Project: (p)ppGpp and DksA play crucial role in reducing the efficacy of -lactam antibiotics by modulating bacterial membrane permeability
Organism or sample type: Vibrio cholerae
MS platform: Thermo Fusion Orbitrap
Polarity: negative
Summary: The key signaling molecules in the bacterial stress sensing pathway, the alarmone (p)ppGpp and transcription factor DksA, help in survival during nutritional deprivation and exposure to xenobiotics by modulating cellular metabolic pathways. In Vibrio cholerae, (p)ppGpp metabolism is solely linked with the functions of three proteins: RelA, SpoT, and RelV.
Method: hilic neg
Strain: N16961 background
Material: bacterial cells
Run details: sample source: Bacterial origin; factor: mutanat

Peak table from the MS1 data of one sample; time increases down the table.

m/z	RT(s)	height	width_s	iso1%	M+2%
569.0209	363	5.5e3	9	-	-
393.9716	363	5.5e3	12	-	-
406.5430	365	5.7e4	9	-	-
438.5842	365	5.3e4	7	-	-
213.0170	365	4.1e4	11	-	-
574.0596	365	3.8e4	11	-	-
344.0403	365	3.6e4	9	25	-
455.0975	365	3.3e4	18	20	-
531.0651	365	3.3e4	14	-	-
146.0259	365	3.0e4	7	-	-
246.0175	365	2.8e4	34	-	-
146.0650	365	2.5e4	7	-	-
290.0883	365	2.4e4	9	-	-
294.0832	365	2.0e4	11	-	-
544.0490	365	1.9e4	7	-	-
211.0014	365	1.9e4	18	-	-
603.0042	365	1.6e4	9	-	-
274.0571	365	1.5e4	14	-	-
523.1685	365	1.4e4	9	-	-
414.0212	365	1.4e4	9	-	-
308.0989	365	1.4e4	9	-	-
139.0399	365	1.3e4	19	-	-
233.0304	365	1.2e4	12	-	-
276.0727	365	1.1e4	7	-	-
262.0571	365	1.0e4	7	-	-
133.4231	365	8.8e3	12	-	-
273.1094	365	8.3e3	9	-	-
132.6068	365	8.2e3	12	-	-
201.9812	365	7.6e3	11	-	-
227.9607	365	6.2e3	11	-	-
205.0354	366	5.6e4	19	-	-
146.0242	366	4.7e4	7	-	-
146.0683	366	3.9e4	5	-	-
145.5774	366	2.9e4	5	-	-
274.1047	366	2.7e4	12	-	-
215.0674	366	2.6e4	12	-	-
210.9918	366	2.6e4	11	-	-
215.1038	366	2.4e4	11	-	-
526.1182	366	2.3e4	9	-	-
470.5633	366	2.2e4	9	-	-
620.0539	366	2.1e4	9	-	-
185.0568	366	1.8e4	11	-	-
376.0655	366	1.6e4	11	-	-
175.0724	366	1.5e4	7	-	-
156.0666	366	1.4e4	14	-	-
562.0953	366	1.3e4	7	-	-
241.0944	366	1.2e4	16	-	-
275.1251	366	1.1e4	11	-	-
186.0408	366	1.1e4	11	-	-
226.9963	366	1.1e4	14	-	-
459.6837	366	1.1e4	7	-	-
203.0673	366	1.0e4	16	-	-
185.9998	366	9.6e3	14	-	-
387.1887	366	8.6e3	9	-	-
117.0555	366	8.5e3	117	-	-
125.8989	366	8.1e3	23	-	-
213.0041	366	8.0e3	37	-	-
145.9720	366	6.7e3	12	-	-
439.0765	368	5.8e4	7	17	-
330.0611	368	5.7e4	12	-	-
362.6028	368	5.5e4	9	29	-
618.0857	368	5.5e4	11	22	-
475.1307	368	5.1e4	12	23	-
289.1044	368	4.1e4	9	-	-
88.9879	368	3.4e4	27	-	-
575.1944	368	3.2e4	7	-	-
765.1006	368	3.1e4	9	-	-
231.0987	368	2.9e4	18	-	-
493.1090	368	2.9e4	16	-	-
431.1045	368	2.9e4	9	-	-
316.0441	368	2.6e4	14	-	-
196.9761	368	2.4e4	9	-	-
402.6678	368	2.2e4	7	-	-
166.9750	368	2.0e4	16	-	-
142.0508	368	1.5e4	23	-	-
726.2134	368	1.4e4	7	-	-
345.0707	368	1.0e4	9	-	-
509.7310	368	9.1e3	11	-	-
136.9644	368	6.9e3	27	-	-
338.0666	370	5.5e4	9	-	-
304.1152	370	5.1e4	12	-	-
341.0046	370	4.5e4	5	-	-
571.1285	370	4.2e4	9	-	-
601.1390	370	4.0e4	5	-	-
688.1725	370	3.4e4	9	-	-
499.1074	370	3.1e4	11	-	-
405.0918	370	3.1e4	7	-	-
403.0761	370	2.7e4	7	-	-
291.0836	370	2.6e4	7	-	-
404.1048	370	2.6e4	11	-	-
518.0698	370	2.2e4	12	-	-
495.0426	370	2.1e4	7	-	-
347.0531	370	2.1e4	11	-	-
665.1452	370	2.0e4	7	-	-
497.0915	370	2.0e4	5	-	-
356.9903	370	1.8e4	12	-	-
313.0446	370	1.7e4	12	-	-
399.0101	370	1.7e4	12	-	-
303.0124	370	1.5e4	16	-	-
765.6021	370	1.4e4	7	-	-
363.6109	370	1.4e4	7	-	-
588.0755	370	1.2e4	12	-	-
363.0339	370	1.1e4	14	-	-
270.9319	370	1.0e4	14	-	-
198.0174	370	1.0e4	23	-	-
268.9740	370	1.0e4	11	-	-
644.6506	370	9.6e3	9	-	-
261.0729	370	8.9e3	7	-	-
367.1493	370	8.7e3	7	-	-
174.0124	370	6.3e3	23	-	-
444.0328	372	5.7e4	16	11	-
201.0881	372	5.2e4	12	-	-
230.5298	372	4.7e4	11	17	-
588.6559	372	4.7e4	7	50	-
257.0070	372	3.8e4	14	-	-
442.0526	372	3.2e4	9	-	-
318.5119	372	3.1e4	9	-	-
343.0203	372	2.8e4	7	-	-
431.0363	372	2.7e4	11	-	-
305.0281	372	2.3e4	9	-	-
271.0340	372	2.1e4	14	-	-
604.1627	372	2.0e4	7	-	-
360.9847	372	1.8e4	7	-	-
606.0863	372	1.7e4	9	-	-
329.0306	372	1.4e4	11	-	-
419.9886	372	1.4e4	18	-	-
619.8274	372	1.3e4	9	-	-
564.0640	372	1.2e4	7	-	-
404.1311	372	1.2e4	7	-	-
362.1208	372	1.1e4	9	-	-
520.0573	372	9.9e3	11	-	-
384.9947	372	6.9e3	7	-	-
74.0246	374	5.5e4	11	-	-
268.9835	374	2.9e4	16	-	-
347.0400	374	2.8e4	11	-	-
462.0671	374	2.6e4	9	-	-
554.0625	374	2.5e4	9	-	-
334.1258	374	2.2e4	12	-	-
296.0382	374	2.1e4	12	-	-
283.0704	374	2.0e4	9	-	-
375.1160	374	2.0e4	9	-	-
358.0547	374	1.7e4	11	-	-
169.8770	374	1.4e4	18	-	-
283.1050	374	1.4e4	12	-	-
481.9885	374	1.3e4	12	-	-
273.1207	374	1.1e4	11	-	-
489.0419	374	1.0e4	9	-	-
468.9922	374	9.3e3	7	-	-
245.0334	374	9.2e3	34	-	-
310.9940	374	6.2e3	9	-	-
218.0065	374	5.9e3	48	-	-
165.0192	375	5.2e4	60	-	-
332.9552	375	3.6e4	11	-	-
164.0386	375	3.2e4	9	-	-
320.1101	375	3.2e4	11	-	-
145.0982	375	1.5e4	11	-	-
306.0499	375	1.5e4	11	-	-
127.0511	375	1.4e4	14	-	-
213.0881	375	1.2e4	9	-	-
306.9394	375	1.1e4	14	-	-
229.0831	375	9.1e3	19	-	-
361.0668	375	8.3e3	11	-	-
604.0702	375	8.0e3	7	-	-
463.9781	375	6.9e3	7	-	-
410.0274	375	6.7e3	21	-	-
662.1023	375	6.4e3	9	-	-
178.0720	375	6.3e3	14	-	-
172.0250	375	5.0e3	9	-	-
404.9163	375	4.5e3	12	-	-
402.9951	377	3.6e4	16	-	-
341.0256	377	1.8e4	12	-	-
557.0081	377	1.8e4	9	-	-
241.0120	377	1.6e4	14	-	-
334.9524	377	1.5e4	9	-	-
468.8878	377	1.3e4	9	-	-
415.0053	377	1.1e4	9	-	-
398.0261	377	1.0e4	11	-	-
199.0013	377	8.9e3	14	-	-
430.9323	377	8.5e3	7	-	-
442.0173	377	8.0e3	23	-	-
342.9840	377	7.8e3	11	-	-
316.9813	377	7.5e3	7	-	-
364.9448	377	6.4e3	11	-	-
579.9656	377	6.3e3	12	-	-
104.0351	379	4.3e4	12	-	-
289.0332	379	3.2e4	16	-	-
420.0217	379	2.9e4	11	-	-
326.9890	379	2.7e4	16	-	-
554.1235	379	2.5e4	7	-	-
454.9766	379	2.5e4	9	-	-
530.8884	379	2.4e4	9	-	-
421.0058	379	1.8e4	16	-	-
378.9815	379	1.6e4	11	-	-
266.9679	379	1.5e4	14	-	-
236.9573	379	1.3e4	11	-	-
666.8213	379	1.3e4	7	-	-
514.9143	379	1.2e4	9	-	-
221.0668	379	1.1e4	18	-	-
400.0068	379	1.1e4	14	-	-
243.0390	379	9.6e3	9	-	-
457.9776	379	8.3e3	9	-	-
505.9886	379	6.8e3	11	-	-
650.8472	379	6.6e3	12	-	-
470.8852	379	6.2e3	7	-	-
135.9708	379	6.2e3	39	-	-
265.1481	379	5.3e3	43	-	-
273.0020	379	4.7e3	9	-	-
492.9324	381	5.7e4	9	-	-
196.8949	381	4.1e4	9	-	-
649.1011	381	3.6e4	9	-	-
306.0668	381	3.1e4	7	-	-
266.0706	381	2.3e4	11	-	-
590.9095	381	2.3e4	11	-	-
628.8654	381	2.3e4	9	-	-
709.1222	381	2.2e4	9	-	-
113.0355	381	2.1e4	11	-	-
179.0560	381	1.9e4	12	-	-
537.0631	381	1.8e4	7	-	-
460.0279	381	1.7e4	9	-	-
726.8424	381	1.4e4	7	-	-
402.0111	381	1.3e4	20	-	-
575.0188	381	1.3e4	7	-	-
747.0782	381	1.2e4	9	-	-
476.9585	381	1.2e4	9	-	-
229.0231	381	1.1e4	7	-	-
333.0287	381	1.1e4	9	-	-
764.7984	381	1.0e4	9	-	-
252.9522	381	1.0e4	9	-	-
285.0859	381	1.0e4	9	-	-
99.0086	381	9.6e3	62	-	-
173.0931	381	8.7e3	14	-	-
196.9508	381	8.6e3	12	-	-
497.9840	381	8.5e3	11	-	-
612.8913	381	8.0e3	7	-	-
441.0918	381	7.4e3	11	-	-
845.0550	381	6.8e3	7	-	-
123.0086	381	6.5e3	48	-	-
474.0786	381	6.4e3	7	-	-
143.0349	381	6.4e3	14	-	-
135.0309	381	6.2e3	11	-	-
633.1270	381	6.1e3	7	-	-
312.0258	382	5.2e4	9	-	-
564.7894	382	4.5e4	9	-	-
214.8919	382	3.1e4	16	-	-
180.0877	382	2.7e4	9	-	-
700.7227	382	2.3e4	11	-	-
526.8334	382	1.9e4	9	-	-
586.7716	382	1.8e4	12	-	-
385.0657	382	1.7e4	12	-	-
412.8827	382	1.7e4	41	-	-
548.8156	382	1.5e4	12	-	-
198.9179	382	1.5e4	18	-	-
312.8690	382	1.3e4	16	-	-
350.8248	382	1.1e4	12	-	-
798.6994	382	9.4e3	7	-	-
390.9009	382	9.4e3	50	-	-
242.9854	382	7.2e3	59	-	-
164.9569	382	6.3e3	16	-	-
272.1618	382	6.0e3	7	-	-
626.7256	382	4.9e3	7	-	-
466.8123	384	5.7e4	14	-	-
178.9726	384	4.5e4	32	-	-
131.0825	384	4.1e4	11	-	-
504.7683	384	4.0e4	14	-	-
602.7454	384	2.8e4	11	-	-
216.9285	384	2.6e4	16	-	-
349.9815	384	2.1e4	9	-	-
180.9309	384	1.9e4	25	-	-
174.9469	384	1.8e4	18	-	-
98.9737	384	1.8e4	16	-	-
272.0655	384	1.6e4	7	-	-
738.6784	384	1.4e4	11	-	-
684.7481	384	1.4e4	11	-	-
558.1820	384	1.4e4	7	-	-
722.7045	384	1.2e4	11	-	-
332.8778	384	1.2e4	21	-	-
234.9006	384	1.0e4	14	-	-
776.6336	384	8.7e3	12	-	-
210.0641	384	7.9e3	12	-	-
227.1150	384	6.7e3	7	-	-
294.1793	384	6.4e3	46	-	-
246.9502	384	5.7e3	12	-	-
387.2754	384	5.7e3	50	-	-
127.0399	384	5.7e3	39	-	-
171.0662	384	4.9e3	11	-	-
314.9057	386	3.5e4	30	-	-
352.8615	386	3.5e4	20	-	-
172.8990	386	3.0e4	25	-	-
439.0964	386	2.1e4	9	-	-
450.8385	386	2.1e4	20	-	-
387.0924	386	1.5e4	9	-	-
624.7275	386	1.4e4	16	-	-
406.7913	386	1.4e4	16	-	-
498.1611	386	1.2e4	9	-	-
271.1050	386	1.1e4	9	-	-
169.0982	386	9.3e3	7	-	-
760.6601	386	9.0e3	11	-	-
113.0606	386	9.0e3	30	-	-
390.8173	386	8.7e3	18	-	-
95.0249	386	7.2e3	39	-	-
183.1027	386	6.1e3	30	-	-
506.7663	386	6.1e3	12	-	-
349.0543	386	6.0e3	9	-	-
604.7436	386	6.0e3	12	-	-
334.8510	386	5.7e3	11	-	-
270.2158	386	4.9e3	23	-	-
389.1680	388	5.0e4	9	19	-
488.7943	388	2.4e4	16	-	-
640.7013	388	1.6e4	14	-	-
342.5763	388	1.0e4	9	-	-
562.7271	388	9.8e3	19	-	-
686.1598	388	9.8e3	9	-	-
196.9447	388	9.6e3	30	-	-
580.6984	388	9.3e3	18	-	-
327.0715	388	9.3e3	9	-	-
542.7242	388	8.8e3	14	-	-
526.7504	388	8.8e3	14	-	-
466.7474	388	5.4e3	25	-	-
166.0226	388	5.4e3	9	-	-
213.1860	388	5.1e3	48	-	-
374.9270	388	4.5e3	16	-	-
306.8352	390	4.6e4	30	-	-
442.7681	390	2.8e4	21	-	-
178.0720	390	2.4e4	9	-	-
426.7940	390	1.7e4	23	-	-
578.7010	390	1.4e4	16	-	-
220.9710	390	1.2e4	39	-	-
416.1078	390	9.6e3	7	-	-
600.6830	390	9.6e3	11	-	-
428.7915	390	9.3e3	28	-	-
540.7453	390	8.3e3	35	-	-
288.8246	390	8.2e3	27	-	-
402.7496	390	7.6e3	23	-	-
270.8766	390	7.6e3	14	-	-
616.6572	390	7.6e3	7	-	-
518.6980	390	7.0e3	28	-	-
151.0611	390	6.9e3	48	-	-
472.8205	390	6.3e3	14	-	-
538.6823	390	6.0e3	7	-	-
463.0367	390	5.3e3	9	-	-
636.6595	390	4.8e3	12	-	-
290.8613	391	2.6e4	32	-	-
308.8326	391	2.0e4	25	-	-
444.7655	391	1.7e4	25	-	-
356.0868	391	1.5e4	9	-	-
156.9252	391	1.0e4	30	-	-
480.7239	391	9.9e3	16	-	-
516.7007	391	8.6e3	12	-	-
284.7880	391	7.6e3	27	-	-
191.1077	391	7.5e3	44	-	-
244.8349	391	7.3e3	21	-	-
194.9058	391	7.3e3	28	-	-
698.6596	391	6.4e3	12	-	-
78.9187	391	5.5e3	27	-	-
300.8900	391	5.2e3	25	-	-
215.0099	391	5.1e3	58	-	-
154.9282	393	2.7e4	30	-	-
404.8123	393	2.3e4	34	-	-
380.7677	393	1.8e4	30	-	-
130.9572	393	1.2e4	25	-	-
464.7500	393	1.1e4	14	-	-
268.8793	393	9.9e3	35	-	-
277.1520	393	9.0e3	7	-	-
418.7237	393	8.7e3	23	-	-
404.7470	393	8.4e3	16	-	-
482.7213	393	7.5e3	14	-	-
564.7247	393	6.8e3	16	-	-
268.8141	393	6.7e3	30	-	-
110.0246	393	6.7e3	35	-	-
316.8640	393	6.2e3	48	-	-
135.0309	393	5.8e3	11	-	-
454.7005	393	5.4e3	18	-	-
132.0202	393	5.3e3	11	-	-
298.9317	393	5.1e3	32	-	-
246.8321	393	5.0e3	28	-	-
660.7047	393	4.7e3	14	-	-
116.9284	395	2.9e4	37	-	-
214.1561	395	2.8e4	11	-	-
388.8384	395	1.9e4	34	-	-
344.7912	395	1.4e4	41	-	-
276.9499	395	1.1e4	41	-	-
292.8586	395	1.0e4	32	-	-
266.8169	395	9.9e3	30	-	-
346.7887	395	9.2e3	34	-	-
390.8358	395	8.6e3	34	-	-
260.1617	395	8.0e3	7	-	-
502.7242	395	6.6e3	28	-	-
102.9566	395	6.6e3	28	-	-
103.0399	395	5.9e3	55	-	-
99.0450	395	5.2e3	25	-	-
414.8412	395	5.1e3	35	-	-
155.0461	395	4.9e3	35	-	-
167.0713	395	4.6e3	9	-	-
540.6800	395	4.6e3	9	-	-
94.9249	397	1.9e4	34	-	-
364.7938	397	1.5e4	23	-	-
382.7652	397	1.4e4	23	-	-
135.9208	397	1.2e4	32	-	-
91.0300	397	1.1e4	64	-	-
376.9448	397	1.1e4	21	-	-
